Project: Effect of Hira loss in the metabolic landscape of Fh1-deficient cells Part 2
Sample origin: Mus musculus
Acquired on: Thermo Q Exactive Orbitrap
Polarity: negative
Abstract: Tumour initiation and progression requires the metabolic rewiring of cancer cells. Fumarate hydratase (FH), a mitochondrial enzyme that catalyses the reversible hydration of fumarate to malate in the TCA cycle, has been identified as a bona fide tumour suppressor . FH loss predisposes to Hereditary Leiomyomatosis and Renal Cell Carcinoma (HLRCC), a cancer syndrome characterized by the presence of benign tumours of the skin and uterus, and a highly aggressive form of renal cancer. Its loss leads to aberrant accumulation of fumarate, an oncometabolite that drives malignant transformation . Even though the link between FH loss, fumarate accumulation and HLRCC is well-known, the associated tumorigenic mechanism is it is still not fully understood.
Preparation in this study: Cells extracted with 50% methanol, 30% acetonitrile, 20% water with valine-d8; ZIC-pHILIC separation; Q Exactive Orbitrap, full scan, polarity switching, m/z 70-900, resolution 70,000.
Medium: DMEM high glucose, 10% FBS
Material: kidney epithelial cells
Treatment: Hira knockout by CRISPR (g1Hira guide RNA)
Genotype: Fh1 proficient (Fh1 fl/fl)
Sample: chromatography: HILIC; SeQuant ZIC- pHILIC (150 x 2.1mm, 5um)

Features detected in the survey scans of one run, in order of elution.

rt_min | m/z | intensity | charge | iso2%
0.35 | 80.965 | 2.9e5 | - | -
0.40 | 87.009 | 3.7e5 | - | -
0.44 | 89.025 | 7.0e5 | - | -
0.48 | 98.025 | 6.2e5 | - | -
0.53 | 74.991 | 1.8e5 | - | -
0.55 | 106.041 | 1.7e5 | - | -
0.59 | 85.030 | 5.4e5 | - | -
0.63 | 89.025 | 7.0e5 | - | -
0.65 | 74.991 | 1.9e5 | - | -
0.70 | 84.009 | 4.3e5 | - | -
0.72 | 98.025 | 6.4e5 | - | -
0.74 | 102.064 | 4.8e5 | - | -
0.82 | 219.167 | 1.1e5 | - | -
0.86 | 85.030 | 5.7e5 | - | -
0.93 | 117.019 | 4.6e5 | - | -
0.95 | 429.184 | 6.9e4 | - | -
0.97 | 106.041 | 9.4e4 | - | -
0.97 | 83.025 | 8.0e4 | - | -
1.01 | 85.030 | 5.1e5 | - | -
1.01 | 172.958 | 1.7e5 | - | -
1.03 | 73.030 | 8.7e5 | - | -
1.03 | 98.025 | 6.4e5 | - | -
1.10 | 98.025 | 6.1e5 | - | -
1.14 | 821.535 | 1.1e5 | 1 | -
1.14 | 823.549 | 8.2e4 | - | -
1.16 | 857.521 | 8.5e5 | 1 | -
1.16 | 797.535 | 7.6e5 | 1 | -
1.16 | 810.531 | 6.8e5 | 1 | -
1.16 | 465.305 | 5.8e5 | 1 | -
1.16 | 863.566 | 5.4e5 | 1 | -
1.16 | 795.519 | 4.1e5 | 1 | -
1.16 | 799.550 | 3.6e5 | 1 | -
1.16 | 831.505 | 2.5e5 | 1 | -
1.16 | 806.501 | 2.4e5 | - | -
1.16 | 819.520 | 2.2e5 | - | -
1.16 | 793.504 | 1.9e5 | - | -
1.16 | 801.563 | 1.5e5 | - | -
1.16 | 307.167 | 1.4e5 | - | -
1.16 | 817.504 | 1.1e5 | - | -
1.16 | 791.489 | 1.1e5 | - | -
1.16 | 393.769 | 9.9e4 | - | -
1.18 | 732.483 | 8.6e5 | 1 | 11
1.18 | 833.520 | 8.0e5 | - | -
1.18 | 758.500 | 6.9e5 | 1 | -
1.18 | 769.504 | 6.0e5 | 1 | -
1.18 | 535.284 | 6.0e5 | 1 | -
1.18 | 743.489 | 5.2e5 | 1 | -
1.18 | 784.515 | 4.4e5 | 1 | -
1.18 | 807.505 | 3.7e5 | - | -
1.18 | 489.278 | 3.7e5 | 1 | -
1.18 | 808.513 | 3.7e5 | 1 | -
1.18 | 719.488 | 3.5e5 | - | -
1.18 | 717.473 | 3.2e5 | 1 | -
1.18 | 873.551 | 1.9e5 | 1 | -
1.18 | 741.474 | 1.1e5 | - | -
1.18 | 713.497 | 1.0e5 | - | -
1.20 | 714.510 | 7.9e5 | 1 | -
1.20 | 738.510 | 7.2e5 | 1 | -
1.20 | 273.128 | 4.8e5 | 2 | -
1.20 | 700.530 | 3.8e5 | 1 | -
1.20 | 698.515 | 2.8e5 | 1 | -
1.20 | 736.493 | 2.8e5 | 1 | -
1.20 | 313.079 | 2.2e5 | - | -
1.20 | 840.578 | 1.9e5 | 1 | -
1.20 | 855.504 | 1.2e5 | - | -
1.20 | 646.454 | 1.2e5 | - | -
1.20 | 782.499 | 1.1e5 | - | -
1.20 | 687.413 | 1.1e5 | - | -
1.20 | 767.488 | 1.0e5 | - | -
1.20 | 645.563 | 9.4e4 | - | -
1.20 | 824.547 | 8.8e4 | - | -
1.22 | 742.541 | 7.2e5 | 1 | -
1.22 | 534.490 | 7.2e5 | 1 | -
1.22 | 740.525 | 5.7e5 | 1 | -
1.22 | 752.562 | 5.5e5 | 1 | -
1.22 | 716.525 | 5.5e5 | 1 | -
1.22 | 726.546 | 5.2e5 | 1 | -
1.22 | 828.578 | 5.1e5 | - | -
1.22 | 536.506 | 4.2e5 | 1 | -
1.22 | 599.360 | 4.0e5 | 1 | -
1.22 | 391.253 | 3.4e5 | - | -
1.22 | 832.572 | 3.0e5 | - | -
1.22 | 873.608 | 2.9e5 | - | -
1.22 | 365.343 | 2.9e5 | - | -
1.22 | 699.563 | 2.4e5 | - | -
1.22 | 841.544 | 2.3e5 | - | -
1.22 | 728.560 | 2.2e5 | - | -
1.22 | 644.600 | 2.1e5 | - | -
1.22 | 653.407 | 2.1e5 | 1 | -
1.22 | 673.481 | 2.0e5 | 1 | -
1.22 | 896.604 | 1.9e5 | - | -
1.22 | 754.575 | 1.8e5 | - | -
1.22 | 367.359 | 1.7e5 | - | -
1.22 | 635.490 | 1.6e5 | - | -
1.22 | 637.506 | 1.5e5 | - | -
1.22 | 425.259 | 1.4e5 | - | -
1.22 | 609.475 | 1.4e5 | - | -
1.22 | 409.312 | 1.3e5 | - | -
1.22 | 672.499 | 1.2e5 | - | -
1.22 | 473.401 | 1.2e5 | - | -
1.22 | 745.559 | 1.0e5 | - | -
1.24 | 868.573 | 7.8e5 | 1 | -
1.24 | 768.558 | 5.2e5 | 1 | 16
1.24 | 802.562 | 4.9e5 | 1 | -
1.24 | 720.498 | 4.8e5 | 1 | -
1.24 | 688.494 | 3.6e5 | - | -
1.24 | 852.575 | 3.6e5 | 1 | -
1.24 | 854.593 | 3.3e5 | 1 | -
1.24 | 671.468 | 2.6e5 | 1 | -
1.24 | 686.478 | 2.1e5 | 1 | -
1.24 | 339.327 | 1.8e5 | - | -
1.24 | 441.253 | 1.7e5 | - | -
1.24 | 702.545 | 1.6e5 | - | -
1.24 | 699.495 | 1.5e5 | - | -
1.24 | 587.386 | 1.4e5 | - | -
1.24 | 643.436 | 1.2e5 | - | -
1.24 | 815.528 | 1.1e5 | - | -
1.24 | 617.420 | 8.9e4 | - | -
1.24 | 91.179 | 8.4e4 | - | -
1.26 | 870.590 | 8.8e5 | 1 | -
1.26 | 776.549 | 7.1e5 | 1 | -
1.26 | 830.593 | 5.9e5 | 1 | -
1.26 | 363.222 | 4.7e5 | - | -
1.26 | 866.557 | 4.3e5 | 1 | -
1.26 | 832.608 | 3.4e5 | 1 | 29
1.26 | 804.540 | 3.3e5 | 1 | -
1.26 | 826.561 | 3.2e5 | 1 | -
1.26 | 894.589 | 2.9e5 | 1 | -
1.26 | 645.451 | 2.9e5 | - | -
1.26 | 321.211 | 2.7e5 | - | -
1.26 | 696.499 | 2.7e5 | - | -
1.26 | 381.232 | 2.6e5 | - | -
1.26 | 856.609 | 2.1e5 | 1 | -
1.26 | 892.574 | 1.9e5 | - | -
1.26 | 311.296 | 1.4e5 | - | -
1.26 | 535.521 | 1.4e5 | - | -
1.26 | 483.275 | 1.2e5 | - | -
1.26 | 433.141 | 1.1e5 | - | -
1.26 | 485.280 | 9.0e4 | - | -
1.26 | 88.062 | 8.8e4 | - | -
1.26 | 508.474 | 8.5e4 | - | -
1.29 | 807.597 | 5.9e5 | 1 | -
1.29 | 751.550 | 5.8e5 | - | -
1.29 | 698.559 | 5.8e5 | - | -
1.29 | 337.206 | 5.6e5 | 1 | 68
1.29 | 806.556 | 5.5e5 | 1 | -
1.29 | 761.547 | 5.5e5 | 1 | -
1.29 | 279.233 | 4.8e5 | 1 | -
1.29 | 351.222 | 4.7e5 | - | -
1.29 | 397.227 | 4.3e5 | 1 | -
1.29 | 840.541 | 4.1e5 | - | -
1.29 | 509.289 | 3.9e5 | 1 | -
1.29 | 778.525 | 3.2e5 | 1 | -
1.29 | 305.249 | 2.8e5 | - | -
1.29 | 874.619 | 2.6e5 | 1 | -
1.29 | 829.581 | 2.6e5 | - | -
1.29 | 788.514 | 1.9e5 | - | -
1.29 | 421.227 | 1.8e5 | - | -
1.29 | 834.586 | 1.7e5 | 1 | -
1.29 | 344.245 | 1.2e5 | - | -
1.29 | 616.473 | 1.2e5 | - | -
1.29 | 88.064 | 9.7e4 | - | -
1.29 | 755.580 | 8.4e4 | - | -
1.29 | 710.477 | 7.7e4 | - | -
1.31 | 269.249 | 3.9e5 | - | -
1.31 | 279.127 | 3.0e5 | - | -
1.31 | 342.229 | 2.8e5 | - | -
1.31 | 814.525 | 2.1e5 | - | -
1.31 | 712.494 | 2.0e5 | - | -
1.31 | 303.233 | 2.0e5 | - | -
1.31 | 327.233 | 1.7e5 | - | -
1.31 | 833.576 | 1.5e5 | - | -
1.31 | 355.286 | 1.5e5 | - | -
1.31 | 275.168 | 1.4e5 | - | -
1.31 | 780.537 | 1.3e5 | - | -
1.31 | 577.358 | 1.2e5 | - | -
1.31 | 850.562 | 1.1e5 | - | -
1.31 | 328.232 | 1.1e5 | - | -
1.31 | 116.072 | 9.3e4 | - | -
1.33 | 251.096 | 8.1e5 | - | -
1.33 | 341.306 | 7.3e5 | 1 | -
1.33 | 872.605 | 5.8e5 | - | -
1.33 | 241.218 | 5.5e5 | - | -
1.33 | 277.145 | 5.2e5 | - | -
1.33 | 326.234 | 3.4e5 | - | -
1.33 | 297.244 | 2.9e5 | - | -
1.33 | 269.212 | 2.8e5 | - | -
1.33 | 343.322 | 2.7e5 | - | -
1.33 | 415.344 | 2.4e5 | - | -
1.33 | 299.259 | 2.2e5 | - | -
1.33 | 689.497 | 1.7e5 | - | -
1.33 | 344.174 | 1.7e5 | - | -
1.33 | 481.258 | 1.6e5 | - | -
1.33 | 313.275 | 1.3e5 | - | -
1.33 | 313.165 | 1.3e5 | - | -
1.33 | 364.225 | 1.1e5 | - | -
1.33 | 417.359 | 1.0e5 | - | -
1.33 | 314.198 | 8.9e4 | - | -
1.35 | 389.328 | 4.6e5 | 1 | -
1.35 | 271.228 | 4.2e5 | - | -
